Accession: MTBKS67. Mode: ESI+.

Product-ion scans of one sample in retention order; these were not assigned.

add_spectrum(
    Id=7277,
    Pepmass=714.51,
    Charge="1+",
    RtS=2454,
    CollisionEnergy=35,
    moz=[573.43],
    rel=[1000]
)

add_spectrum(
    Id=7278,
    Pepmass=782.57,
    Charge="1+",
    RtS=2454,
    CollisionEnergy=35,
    moz=[361.19, 413.16, 482.08, 491.49, 502.35, 503.20, 520.36, 606.20, 610.48, 620.19, 626.73, 628.04, 653.14, 657.35, 699.50, 702.55, 711.45, 718.73, 719.44, 736.01, 761.98, 764.34],
    rel=[122, 64, 88, 151, 615, 140, 1000, 181, 186, 480, 64, 183, 271, 114, 565, 222, 58, 378, 444, 222, 141, 583]
)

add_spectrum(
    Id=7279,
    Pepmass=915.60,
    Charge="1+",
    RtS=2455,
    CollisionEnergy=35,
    moz=[359.37, 588.20, 591.67, 665.12, 753.09, 792.84, 804.27, 897.57],
    rel=[1000, 447, 442, 105, 107, 396, 674, 371]
)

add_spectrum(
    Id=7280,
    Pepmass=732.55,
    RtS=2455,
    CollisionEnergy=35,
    moz=[278.18, 319.12, 454.40, 476.47, 508.07, 509.15, 524.35, 560.70, 570.29, 591.37, 601.95, 609.12, 611.48, 620.54, 644.37, 658.49, 686.90, 692.61, 701.48, 709.47, 710.48, 714.15],
    rel=[146, 268, 369, 622, 217, 182, 415, 1000, 124, 473, 376, 139, 750, 150, 166, 605, 116, 384, 108, 588, 423, 890]
)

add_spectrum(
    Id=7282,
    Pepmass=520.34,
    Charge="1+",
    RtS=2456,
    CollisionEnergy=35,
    moz=[184.08, 502.30],
    rel=[331, 1000]
)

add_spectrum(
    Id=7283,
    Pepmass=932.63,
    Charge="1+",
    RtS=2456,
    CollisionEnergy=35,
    moz=[313.42, 443.41, 486.53, 491.43, 563.36, 592.02, 653.54, 655.37, 709.09, 714.29, 723.37, 756.54, 833.41, 842.15, 886.06, 914.67],
    rel=[92, 397, 1000, 539, 791, 208, 543, 471, 360, 303, 235, 790, 266, 158, 259, 201]
)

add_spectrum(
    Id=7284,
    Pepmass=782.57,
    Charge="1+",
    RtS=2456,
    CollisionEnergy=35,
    moz=[321.27, 381.21, 437.26, 439.04, 477.29, 500.24, 502.28, 520.26, 531.39, 544.14, 554.14, 562.13, 573.31, 597.58, 599.30, 627.94, 641.32, 693.14, 736.26, 759.30, 764.49, 766.80],
    rel=[172, 154, 103, 162, 109, 176, 1000, 178, 104, 158, 168, 124, 113, 274, 265, 123, 262, 99, 197, 236, 283, 89]
)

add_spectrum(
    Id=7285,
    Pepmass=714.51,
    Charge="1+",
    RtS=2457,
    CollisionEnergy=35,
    moz=[573.47],
    rel=[1000]
)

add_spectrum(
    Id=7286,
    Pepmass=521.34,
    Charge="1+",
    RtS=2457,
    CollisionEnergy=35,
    moz=[184.14, 185.19, 345.09, 502.91, 503.51],
    rel=[362, 94, 207, 376, 1000]
)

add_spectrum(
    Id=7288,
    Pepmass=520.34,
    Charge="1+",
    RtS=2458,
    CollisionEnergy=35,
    moz=[184.13, 502.35],
    rel=[339, 1000]
)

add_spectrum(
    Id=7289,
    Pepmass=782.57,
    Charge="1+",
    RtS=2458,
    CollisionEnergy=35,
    moz=[361.94, 394.50, 457.14, 502.35, 504.67, 520.33, 521.11, 529.22, 561.89, 563.32, 572.64, 631.53, 640.81, 641.64, 645.56, 648.96, 651.66, 697.91, 699.48, 708.25, 736.35, 763.45],
    rel=[183, 315, 245, 1000, 162, 109, 143, 177, 231, 187, 173, 120, 411, 278, 123, 117, 252, 182, 239, 322, 245, 134]
)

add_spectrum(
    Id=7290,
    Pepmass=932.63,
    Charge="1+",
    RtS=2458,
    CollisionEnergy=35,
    moz=[358.31, 486.59, 503.33, 655.21, 671.07, 671.97, 786.08, 916.36],
    rel=[712, 742, 602, 1000, 524, 455, 460, 777]
)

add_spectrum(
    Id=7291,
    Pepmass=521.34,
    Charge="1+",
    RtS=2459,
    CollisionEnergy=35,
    moz=[184.15, 185.24, 345.08, 502.31, 503.29],
    rel=[534, 86, 153, 770, 1000]
)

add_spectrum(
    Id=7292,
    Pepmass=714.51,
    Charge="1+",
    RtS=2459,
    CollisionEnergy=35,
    moz=[573.37],
    rel=[1000]
)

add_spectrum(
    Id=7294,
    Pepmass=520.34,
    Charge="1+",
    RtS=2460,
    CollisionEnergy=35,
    moz=[184.23, 502.26],
    rel=[349, 1000]
)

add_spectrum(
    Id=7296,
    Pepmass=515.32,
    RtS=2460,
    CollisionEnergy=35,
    moz=[229.25, 269.17, 335.04, 350.39, 353.25, 355.33, 369.32, 370.76, 371.51, 376.14, 377.35, 396.64, 419.05, 423.23, 431.91, 437.32, 443.25, 453.37, 465.69, 479.35, 486.60, 497.25],
    rel=[93, 109, 278, 314, 724, 106, 130, 373, 109, 116, 134, 182, 105, 116, 108, 612, 285, 93, 122, 420, 146, 1000]
)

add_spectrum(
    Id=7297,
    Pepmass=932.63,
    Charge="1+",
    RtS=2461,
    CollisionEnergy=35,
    moz=[501.09, 528.04, 576.43, 681.98, 733.46, 762.12, 770.35, 886.31],
    rel=[115, 102, 183, 156, 362, 557, 1000, 645]
)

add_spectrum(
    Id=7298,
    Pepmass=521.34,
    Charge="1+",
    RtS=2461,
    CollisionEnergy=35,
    moz=[184.14, 185.20, 345.04, 502.31, 503.30],
    rel=[457, 82, 155, 570, 1000]
)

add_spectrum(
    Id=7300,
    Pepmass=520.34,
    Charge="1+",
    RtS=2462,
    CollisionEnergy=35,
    moz=[184.19, 502.30],
    rel=[372, 1000]
)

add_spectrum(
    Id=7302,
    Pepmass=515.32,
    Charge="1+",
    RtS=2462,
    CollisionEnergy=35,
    moz=[261.44, 335.58, 350.48, 352.78, 353.43, 369.34, 371.01, 391.38, 396.66, 405.06, 407.33, 419.31, 423.28, 437.20, 443.35, 449.36, 461.29, 471.23, 479.28, 483.70, 497.29, 505.86],
    rel=[171, 78, 76, 107, 599, 143, 122, 64, 228, 232, 67, 129, 117, 243, 74, 73, 288, 73, 103, 94, 1000, 89]
)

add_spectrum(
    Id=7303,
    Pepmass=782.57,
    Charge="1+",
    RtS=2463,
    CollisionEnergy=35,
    moz=[280.19, 308.07, 365.24, 469.18, 502.31, 520.30, 554.30, 577.39, 599.28, 610.69, 626.49, 641.68, 652.36, 661.61, 669.05, 681.00, 684.77, 693.33, 737.21, 746.41, 754.78, 764.09],
    rel=[90, 203, 32, 192, 1000, 383, 143, 87, 129, 181, 48, 69, 125, 28, 74, 102, 53, 44, 33, 36, 33, 97]
)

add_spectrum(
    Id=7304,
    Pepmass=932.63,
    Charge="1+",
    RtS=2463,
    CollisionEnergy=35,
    moz=[430.30, 547.51, 605.48, 681.43, 811.66, 914.05, 914.78],
    rel=[372, 169, 306, 1000, 961, 443, 578]
)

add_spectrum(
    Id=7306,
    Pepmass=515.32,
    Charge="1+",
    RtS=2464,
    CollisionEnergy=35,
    moz=[285.06, 289.27, 335.03, 341.70, 350.44, 353.38, 371.18, 377.17, 383.36, 385.13, 387.46, 395.20, 396.70, 405.12, 418.92, 419.55, 437.07, 443.13, 461.24, 479.26, 497.11, 506.05],
    rel=[55, 74, 79, 119, 78, 758, 421, 46, 46, 56, 90, 55, 159, 113, 188, 261, 498, 53, 252, 271, 1000, 68]
)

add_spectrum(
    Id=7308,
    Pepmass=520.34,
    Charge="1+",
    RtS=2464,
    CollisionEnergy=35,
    moz=[184.13, 502.31],
    rel=[293, 1000]
)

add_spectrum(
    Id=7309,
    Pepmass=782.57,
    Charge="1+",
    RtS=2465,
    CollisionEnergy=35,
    moz=[318.74, 420.40, 502.10, 503.77, 520.44, 591.44, 599.65, 609.47, 613.84, 640.37, 641.48, 651.69, 670.44, 687.75, 690.34, 723.64, 736.17, 741.50, 750.48, 752.99, 761.48, 764.10],
    rel=[79, 89, 1000, 132, 342, 53, 108, 220, 64, 61, 301, 55, 186, 312, 55, 67, 183, 70, 93, 94, 67, 300]
)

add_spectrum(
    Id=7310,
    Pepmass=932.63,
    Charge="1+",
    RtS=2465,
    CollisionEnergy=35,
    moz=[301.47, 313.35, 491.38, 576.31, 581.11, 611.15, 653.24, 655.34, 676.39, 683.04, 782.30, 876.39, 886.48, 914.25],
    rel=[345, 305, 260, 745, 272, 132, 187, 1000, 443, 142, 365, 401, 303, 124]
)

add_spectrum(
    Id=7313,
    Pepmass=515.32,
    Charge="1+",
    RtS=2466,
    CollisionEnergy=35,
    moz=[269.42, 341.33, 350.50, 353.42, 369.35, 370.99, 387.39, 395.26, 396.69, 407.44, 419.32, 423.47, 443.17, 445.82, 461.27, 469.31, 479.15, 484.05, 492.31, 497.18, 505.92, 506.75],
    rel=[112, 92, 273, 1000, 116, 365, 154, 63, 131, 53, 278, 105, 72, 62, 264, 68, 382, 53, 110, 993, 82, 103]
)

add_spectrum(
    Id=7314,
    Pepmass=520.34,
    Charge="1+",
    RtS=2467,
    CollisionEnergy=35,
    moz=[184.20, 345.12, 502.29],
    rel=[376, 33, 1000]
)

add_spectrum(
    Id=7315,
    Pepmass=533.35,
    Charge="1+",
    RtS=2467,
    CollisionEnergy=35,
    moz=[243.35, 244.25, 261.19, 262.27, 310.85, 335.50, 336.45, 353.20, 354.23, 443.71, 447.22, 466.87, 473.35, 474.80, 479.85, 497.83, 498.49, 505.29, 515.05, 515.94, 516.60, 518.44],
    rel=[39, 38, 91, 214, 28, 54, 56, 386, 1000, 27, 194, 114, 39, 46, 42, 86, 98, 212, 149, 270, 67, 32]
)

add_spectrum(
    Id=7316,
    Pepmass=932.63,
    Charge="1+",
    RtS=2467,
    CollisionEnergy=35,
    moz=[313.44, 487.07, 504.04, 615.33, 681.74, 683.73, 733.83, 770.37, 846.35, 864.36, 886.51, 914.53],
    rel=[661, 66, 239, 130, 259, 203, 1000, 176, 176, 472, 759, 288]
)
